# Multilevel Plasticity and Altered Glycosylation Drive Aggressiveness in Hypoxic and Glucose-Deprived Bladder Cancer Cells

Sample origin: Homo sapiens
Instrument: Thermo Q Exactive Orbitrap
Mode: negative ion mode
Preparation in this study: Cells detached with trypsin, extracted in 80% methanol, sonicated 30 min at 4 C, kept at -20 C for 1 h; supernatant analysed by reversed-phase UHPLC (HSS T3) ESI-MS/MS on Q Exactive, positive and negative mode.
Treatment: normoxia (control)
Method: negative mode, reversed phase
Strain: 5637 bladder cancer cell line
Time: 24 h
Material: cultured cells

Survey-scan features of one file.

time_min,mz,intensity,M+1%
3.57,187.942,1.1e5,-
3.57,297.932,8.7e4,-
3.57,296.841,8.0e4,-
3.57,313.831,7.0e4,-
3.57,133.013,6.8e4,-
3.57,185.939,5.9e4,-
3.59,348.975,3.9e5,-
3.59,218.965,3.0e5,-
3.59,227.974,2.7e5,-
3.59,173.118,2.5e5,-
3.59,298.959,2.3e5,-
3.59,196.921,1.6e5,-
3.59,210.984,1.2e5,-
3.59,219.051,8.2e4,-
3.59,186.873,7.4e4,-
3.62,166.993,5.2e5,-
3.62,270.964,3.6e5,-
3.62,318.892,1.9e5,-
3.62,465.821,1.9e5,-
3.62,282.914,1.5e5,-
3.62,312.914,1.4e5,-
3.62,190.935,1.1e5,-
3.62,348.941,1.1e5,-
3.62,317.881,1.1e5,-
3.62,272.960,9.8e4,-
3.62,290.804,7.5e4,-
3.62,324.792,7.1e4,-
3.64,312.948,1.3e5,-
3.64,180.989,1.1e5,-
3.64,163.040,1.1e5,-
3.64,220.962,9.8e4,-
3.64,308.887,8.4e4,-
3.64,159.066,7.7e4,-
3.66,193.050,3.3e5,-
3.66,483.808,1.2e5,-
3.66,222.864,7.2e4,-
3.68,143.901,3.0e5,-
3.68,150.001,2.9e5,-
3.68,267.899,2.3e5,-
3.68,309.868,7.7e4,-
3.68,407.793,7.6e4,-
3.68,224.951,7.3e4,-
3.68,412.839,6.9e4,-
3.70,280.942,3.6e5,-
3.70,244.986,2.4e5,-
3.70,289.061,1.5e5,-
3.70,352.871,1.1e5,-
3.73,185.082,3.1e5,-
3.73,259.028,1.9e5,-
3.73,317.034,1.6e5,-
3.73,214.891,1.1e5,-
3.73,169.874,8.4e4,-
3.73,301.062,7.9e4,-
3.73,305.911,7.1e4,-
3.75,316.826,7.4e4,-
3.75,159.982,7.3e4,-
3.77,174.969,1.2e5,-
3.77,214.898,1.1e5,-
3.77,438.823,1.0e5,-
3.77,384.848,1.0e5,-
3.77,184.950,8.1e4,-
3.77,267.849,8.0e4,-
3.77,424.785,7.0e4,-
3.77,240.924,6.1e4,-
3.79,196.984,1.4e5,-
3.79,198.908,7.1e4,-
3.79,155.071,5.7e4,-
3.81,252.995,2.0e5,-
3.81,122.987,1.9e5,-
3.81,147.941,1.9e5,-
3.81,178.992,1.3e5,-
3.81,80.974,9.4e4,-
3.81,246.927,8.0e4,-
3.81,307.938,7.9e4,-
3.81,326.904,6.7e4,-
3.81,418.896,6.5e4,-
3.81,139.977,6.4e4,-
3.81,226.862,6.2e4,-
3.83,272.188,3.0e5,-
3.83,314.819,2.2e5,-
3.83,187.134,1.9e5,-
3.83,326.831,1.8e5,-
3.83,352.852,1.4e5,-
3.83,178.970,1.2e5,-
3.83,296.841,9.3e4,-
3.83,238.859,8.8e4,-
3.86,298.836,5.0e5,-
3.86,334.865,1.1e5,-
3.86,311.871,9.3e4,-
3.86,171.871,7.5e4,-
3.88,526.167,4.4e5,33
3.88,100.952,1.1e5,-
3.88,259.119,1.1e5,-
3.88,321.874,9.2e4,-
3.88,229.964,8.3e4,-
3.90,239.093,5.5e5,-
3.90,151.112,1.6e5,-
3.90,269.937,1.5e5,-
3.90,372.990,8.2e4,-
3.90,412.839,7.0e4,-
3.90,324.792,6.5e4,-
3.92,325.855,7.1e5,-
3.92,195.103,9.1e4,-
3.92,191.924,8.7e4,-
3.92,138.859,8.4e4,-
3.92,103.039,6.6e4,-
3.94,185.118,4.0e5,-
3.94,173.118,2.9e5,-
3.94,242.908,1.3e5,-
3.94,246.966,9.4e4,-
3.94,137.035,9.4e4,-
3.94,178.971,9.3e4,-
3.94,240.830,8.1e4,-
3.94,171.020,7.8e4,-
3.94,362.876,7.7e4,-
3.94,214.872,7.1e4,-
3.94,124.885,6.8e4,-
3.94,265.852,6.2e4,-
3.96,236.097,3.2e5,-
3.96,339.840,1.1e5,-
3.99,188.933,5.5e5,-
3.99,450.846,3.3e5,-
3.99,293.905,2.1e5,-
3.99,289.796,1.5e5,-
3.99,318.799,1.2e5,-
3.99,329.846,8.5e4,-
3.99,310.903,6.2e4,-
3.99,119.938,6.1e4,-
4.01,456.789,1.6e5,-
4.01,292.892,1.3e5,-
4.01,196.926,1.3e5,-
4.01,178.985,1.0e5,-
4.01,378.846,9.3e4,-
4.01,194.990,8.8e4,-
4.01,212.958,7.0e4,-
4.01,224.951,6.7e4,-
4.01,332.796,6.7e4,-
4.01,296.831,6.7e4,-
4.01,283.265,6.0e4,-
4.03,356.893,8.0e4,-
4.03,218.931,6.8e4,-
4.05,192.049,5.1e5,-
4.05,333.093,4.7e5,-
4.05,306.870,2.5e5,-
4.05,341.848,1.3e5,-
4.05,226.981,7.8e4,-
4.05,333.793,7.6e4,-
4.07,205.923,2.0e5,-
4.07,464.824,7.8e4,-
4.07,308.935,7.2e4,-
4.09,119.914,1.6e5,-
4.09,303.913,1.3e5,-
4.09,226.913,1.1e5,-
4.09,338.919,8.9e4,-
4.09,248.913,7.6e4,-
4.12,125.016,1.7e5,-
4.12,314.829,1.3e5,-
4.12,343.821,1.2e5,-
4.12,337.893,8.0e4,-
4.12,290.804,7.5e4,-
4.12,316.815,7.2e4,-
4.12,231.035,6.8e4,-
4.14,192.933,1.4e5,-
4.14,103.039,7.8e4,-
4.14,267.911,5.7e4,-
4.16,197.118,1.2e5,-
4.16,313.080,6.2e4,-
4.16,184.950,5.9e4,-
4.18,195.070,3.4e5,-
4.18,175.873,1.1e5,-
4.18,272.960,7.0e4,-
4.18,163.951,6.6e4,-
4.20,125.096,1.0e5,-
4.20,369.843,9.5e4,-
4.20,308.887,8.4e4,-
4.20,183.102,7.7e4,-
4.20,328.837,7.4e4,-
4.22,342.845,3.4e5,-
4.22,169.087,1.4e5,-
4.22,310.895,1.3e5,-
4.22,438.858,9.5e4,-
4.22,311.859,7.1e4,-
4.25,167.107,2.1e5,-
4.25,239.092,1.5e5,-
4.25,188.093,1.2e5,-
4.25,239.129,1.1e5,-
4.25,299.836,9.2e4,-
4.25,316.826,6.8e4,-
4.27,340.837,4.4e5,-
4.27,256.839,1.0e5,-
4.27,313.167,8.2e4,-
4.27,336.894,6.2e4,-
4.29,685.204,1.9e5,38
4.29,298.131,1.5e5,-
4.29,290.935,1.1e5,-
4.31,385.846,2.5e5,-
4.31,321.890,1.9e5,-
4.31,342.825,1.5e5,-
4.31,267.922,1.4e5,-
4.31,177.966,9.0e4,-
4.31,176.969,8.9e4,-
4.31,538.749,8.7e4,-
4.31,387.843,7.9e4,-
4.31,324.880,7.6e4,-
4.33,191.932,2.6e5,-
4.33,307.938,7.3e4,-
4.33,310.903,6.5e4,-
4.33,318.908,6.2e4,-
4.33,191.924,5.7e4,-
4.35,214.891,9.4e4,-
4.35,257.820,7.7e4,-
4.35,163.839,7.7e4,-
4.35,185.082,6.8e4,-
4.35,309.868,6.7e4,-
4.35,285.909,5.9e4,-
4.38,372.135,6.2e5,-
4.38,310.165,4.7e5,-
4.38,178.916,4.6e5,-
4.38,388.108,4.2e5,-
4.38,278.154,3.7e5,-
4.38,326.130,2.8e5,-
4.38,348.162,2.5e5,-
4.38,278.943,2.0e5,-
4.38,359.092,1.9e5,-
4.38,376.157,1.5e5,-
4.38,389.125,1.4e5,-
4.38,422.088,1.2e5,-
4.38,148.942,7.7e4,-
4.38,265.852,7.6e4,-
4.38,192.950,7.5e4,-
4.38,240.830,6.8e4,-
4.40,456.239,3.6e5,-
4.40,241.145,1.2e5,-
4.40,169.874,8.2e4,-
4.40,296.949,7.9e4,-
4.40,124.983,7.7e4,-
4.42,301.062,2.4e5,-
4.42,199.058,9.2e4,-
4.44,317.034,3.6e5,-
4.44,178.986,8.3e4,-
4.44,187.869,8.0e4,-
4.46,173.118,6.7e5,-
4.46,102.922,1.5e5,-
4.46,296.831,8.1e4,-
4.46,196.944,7.6e4,-
4.48,222.914,5.7e5,-
4.48,357.063,2.1e5,-
4.48,329.234,1.2e5,-
4.48,225.909,1.2e5,-
4.48,322.892,1.0e5,-
4.48,121.906,8.7e4,-
4.48,134.914,7.7e4,-
4.48,362.875,7.5e4,-
4.51,434.869,1.9e5,-
4.51,172.142,9.3e4,-
4.51,191.924,7.5e4,-
4.51,318.908,7.0e4,-
4.53,386.842,4.8e5,-
4.53,466.818,4.3e5,-
4.53,424.785,7.6e4,-
4.55,336.860,3.6e5,-
4.55,325.834,1.4e5,-
4.55,227.129,1.1e5,-
4.55,288.807,1.0e5,-
4.55,299.825,7.7e4,-
4.55,235.927,7.1e4,-
4.55,169.887,7.0e4,-
4.55,144.959,6.1e4,-
4.57,152.035,6.4e5,-
4.57,272.884,1.4e5,-
4.57,266.886,1.4e5,-
4.57,178.986,7.8e4,-
4.59,491.121,4.2e5,27
4.59,324.858,2.2e5,-
4.59,359.124,1.1e5,-
4.59,464.824,9.7e4,-
4.59,538.749,7.8e4,-
4.59,308.908,6.3e4,-
4.62,354.892,2.0e5,-
4.62,149.912,6.8e4,-
4.62,221.843,5.9e4,-
4.64,276.915,5.0e5,-
4.64,144.943,4.9e5,-
4.64,297.839,2.0e5,-
4.64,214.891,1.1e5,-
4.64,405.865,1.0e5,-
4.64,185.154,6.5e4,-
4.66,241.911,2.1e5,-
4.66,308.886,8.8e4,-
4.66,387.843,6.7e4,-
4.66,313.080,6.4e4,-
4.68,232.879,2.2e5,-
4.68,137.035,6.6e4,-
4.68,392.848,6.4e4,-
4.68,192.910,6.2e4,-
4.70,351.219,5.6e5,-
4.70,176.960,1.7e5,-
4.70,332.796,7.0e4,-
4.72,315.826,4.2e5,18
4.72,237.077,1.3e5,-
4.72,329.846,8.9e4,-
4.72,407.793,7.0e4,-
4.72,129.091,6.4e4,-
4.75,310.859,7.0e5,-
4.75,327.849,2.5e5,-
4.75,330.808,1.7e5,-
4.75,408.790,1.1e5,-
4.75,454.822,1.1e5,-
4.75,467.836,1.1e5,-
4.75,264.874,9.6e4,-
4.75,178.924,8.8e4,-
4.75,286.802,8.2e4,-
4.75,156.939,7.2e4,-
4.75,246.966,6.4e4,-
4.75,199.894,6.3e4,-
4.77,262.859,2.3e5,-
4.77,147.938,1.8e5,-
4.77,369.873,9.7e4,-
4.77,518.833,9.2e4,-
4.77,134.914,7.4e4,-
4.77,198.908,6.8e4,-
4.77,371.870,6.3e4,-
4.79,171.871,7.9e4,-
4.79,310.903,7.2e4,-
4.79,175.017,5.4e4,-
4.81,258.917,4.3e5,-
4.81,312.855,2.4e5,-
4.81,323.860,1.2e5,-
4.81,214.891,1.0e5,-
4.81,186.873,9.2e4,-
4.81,161.933,9.0e4,-
4.83,229.145,5.7e5,-
4.83,232.925,2.0e5,-
4.83,359.995,1.3e5,-
4.83,438.858,1.0e5,-
4.83,121.906,8.6e4,-
4.83,290.804,7.6e4,-
4.85,338.890,1.6e5,-
4.85,241.145,1.3e5,-
4.85,161.884,1.1e5,-
4.85,534.806,9.6e4,-
4.85,216.885,9.6e4,-
4.85,163.951,7.1e4,-
4.85,132.991,6.4e4,-
4.88,357.827,1.2e5,-
4.88,320.903,9.1e4,-
4.88,338.842,7.5e4,-
4.88,159.066,7.3e4,-
4.88,316.870,7.1e4,-
4.88,326.905,6.7e4,-
4.88,296.949,6.0e4,-
4.90,397.028,1.1e5,-
4.90,239.129,7.1e4,-
4.90,75.008,6.1e4,-
4.92,212.916,1.5e5,-
4.92,396.790,1.3e5,-
4.92,387.860,1.1e5,-
4.92,392.849,6.3e4,-
4.94,256.193,3.2e5,-
4.94,388.875,2.5e5,-
4.94,243.904,9.8e4,-
4.96,226.971,1.1e5,-
4.96,328.837,7.7e4,-
4.96,124.983,7.3e4,-
4.96,109.051,6.6e4,-
4.99,197.020,1.5e5,-
4.99,254.942,9.0e4,-
4.99,322.918,7.6e4,-
4.99,240.830,7.0e4,-
4.99,127.881,6.0e4,-
5.01,224.980,1.2e5,-
5.01,191.924,7.4e4,-
5.01,310.932,6.4e4,-
5.03,349.203,1.8e5,-
5.03,127.112,1.5e5,-
5.03,376.814,1.3e5,-
5.03,324.865,1.3e5,-
5.03,214.891,1.0e5,-
5.03,305.918,9.2e4,-
5.03,192.950,8.0e4,-
5.03,186.856,7.4e4,-
5.03,187.869,7.3e4,-
5.03,309.868,6.6e4,-
5.05,139.112,2.5e5,-
5.05,351.041,7.4e4,-
5.05,159.982,7.1e4,-
5.07,215.165,1.3e5,-
5.07,213.150,9.8e4,-
5.07,201.150,7.1e4,-
5.07,341.837,5.9e4,-
5.10,179.071,1.7e5,-
5.10,314.198,1.6e5,-
5.10,440.817,1.3e5,-
5.10,367.013,9.0e4,-
5.10,147.014,8.0e4,-
5.10,171.066,7.2e4,-
5.10,486.790,7.0e4,-
5.10,255.823,6.5e4,-
5.12,198.908,8.4e4,-
5.12,108.988,7.4e4,-
